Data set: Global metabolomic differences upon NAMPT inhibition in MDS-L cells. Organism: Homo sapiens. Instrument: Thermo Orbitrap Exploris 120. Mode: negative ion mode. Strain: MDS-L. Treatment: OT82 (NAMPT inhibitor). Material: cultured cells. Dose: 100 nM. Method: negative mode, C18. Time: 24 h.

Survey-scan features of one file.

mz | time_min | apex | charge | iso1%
907.979 | 0.80 | 2.0e5 | - | -
682.973 | 0.80 | 2.0e5 | - | -
732.494 | 0.80 | 2.0e5 | - | -
770.947 | 0.80 | 1.9e5 | - | -
538.975 | 0.80 | 1.9e5 | - | -
896.500 | 0.80 | 1.9e5 | - | -
842.974 | 0.80 | 1.9e5 | - | -
758.967 | 0.80 | 1.8e5 | - | -
822.961 | 0.80 | 1.8e5 | - | -
872.037 | 0.80 | 1.8e5 | - | -
838.043 | 0.80 | 1.8e5 | 2 | 69
799.000 | 0.80 | 1.8e5 | - | -
947.032 | 0.80 | 1.8e5 | - | -
862.506 | 0.80 | 1.8e5 | - | -
628.477 | 0.80 | 1.7e5 | 2 | 79
821.504 | 0.80 | 1.7e5 | - | -
768.523 | 0.80 | 1.7e5 | - | -
686.018 | 0.80 | 1.6e5 | - | -
849.982 | 0.80 | 1.6e5 | - | -
725.987 | 0.80 | 1.6e5 | - | -
601.979 | 0.80 | 1.3e5 | - | -
954.039 | 0.80 | 1.3e5 | - | -
390.034 | 0.80 | 1.2e5 | - | -
761.514 | 0.80 | 1.2e5 | - | -
480.990 | 0.80 | 1.2e5 | - | -
444.084 | 0.80 | 1.2e5 | - | -
813.995 | 0.81 | 3.8e5 | - | -
843.015 | 0.81 | 3.3e5 | - | -
891.025 | 0.81 | 2.8e5 | - | -
858.011 | 0.81 | 2.3e5 | - | -
932.027 | 0.81 | 2.3e5 | - | -
623.982 | 0.81 | 2.2e5 | - | -
831.035 | 0.81 | 2.1e5 | - | -
803.962 | 0.81 | 2.0e5 | - | -
569.004 | 0.81 | 1.9e5 | - | -
764.976 | 0.81 | 1.7e5 | - | -
838.981 | 0.81 | 1.7e5 | - | -
669.479 | 0.81 | 1.6e5 | - | -
966.959 | 0.81 | 1.6e5 | - | -
802.953 | 0.81 | 1.5e5 | - | -
816.968 | 0.81 | 1.5e5 | - | -
944.987 | 0.81 | 1.5e5 | - | -
718.468 | 0.81 | 1.3e5 | - | -
861.964 | 0.81 | 1.3e5 | - | -
913.039 | 0.81 | 1.2e5 | - | -
739.501 | 0.81 | 3.6e5 | 2 | 113
761.013 | 0.81 | 3.5e5 | - | -
657.499 | 0.81 | 3.4e5 | - | -
661.970 | 0.81 | 3.3e5 | - | -
404.003 | 0.81 | 3.1e5 | - | -
944.008 | 0.81 | 3.1e5 | - | -
832.984 | 0.81 | 3.0e5 | - | -
825.976 | 0.81 | 2.9e5 | - | -
776.008 | 0.81 | 2.4e5 | - | -
792.483 | 0.81 | 2.3e5 | - | -
635.993 | 0.81 | 2.3e5 | - | -
809.524 | 0.81 | 2.0e5 | 2 | 63
120.032 | 0.81 | 2.0e5 | - | -
616.974 | 0.81 | 1.6e5 | - | -
765.985 | 0.81 | 1.6e5 | - | -
955.988 | 0.81 | 1.6e5 | - | -
802.516 | 0.81 | 1.6e5 | - | -
693.963 | 0.81 | 1.5e5 | - | -
609.489 | 0.81 | 1.5e5 | - | -
721.959 | 0.81 | 1.4e5 | - | -
316.984 | 0.81 | 1.3e5 | - | -
756.977 | 0.81 | 1.2e5 | - | -
932.529 | 0.81 | 1.2e5 | - | -
707.989 | 0.81 | 1.2e5 | - | -
628.954 | 0.81 | 1.1e5 | - | -
888.990 | 0.82 | 3.8e5 | - | -
727.019 | 0.82 | 3.5e5 | 2 | 46
705.986 | 0.82 | 3.3e5 | - | -
702.971 | 0.82 | 3.3e5 | - | -
685.976 | 0.82 | 3.2e5 | 2 | 46
620.967 | 0.82 | 3.0e5 | - | -
862.004 | 0.82 | 2.9e5 | - | -
937.000 | 0.82 | 2.6e5 | - | -
567.986 | 0.82 | 2.5e5 | - | -
691.492 | 0.82 | 2.1e5 | - | -
884.956 | 0.82 | 2.1e5 | - | -
814.973 | 0.82 | 1.9e5 | - | -
915.966 | 0.82 | 1.8e5 | - | -
643.983 | 0.82 | 1.8e5 | - | -
657.976 | 0.82 | 1.8e5 | - | -
322.000 | 0.82 | 1.7e5 | - | -
710.958 | 0.82 | 1.7e5 | - | -
792.964 | 0.82 | 1.7e5 | - | -
880.048 | 0.82 | 1.7e5 | - | -
731.951 | 0.82 | 1.6e5 | - | -
860.937 | 0.82 | 1.6e5 | - | -
717.998 | 0.82 | 1.5e5 | - | -
676.993 | 0.82 | 1.4e5 | - | -
881.972 | 0.82 | 1.3e5 | - | -
720.950 | 0.82 | 1.2e5 | - | -
686.955 | 0.82 | 1.1e5 | - | -
950.927 | 0.82 | 1.0e5 | - | -
579.966 | 0.82 | 2.5e5 | - | -
616.497 | 0.82 | 2.3e5 | - | -
780.981 | 0.82 | 2.3e5 | - | -
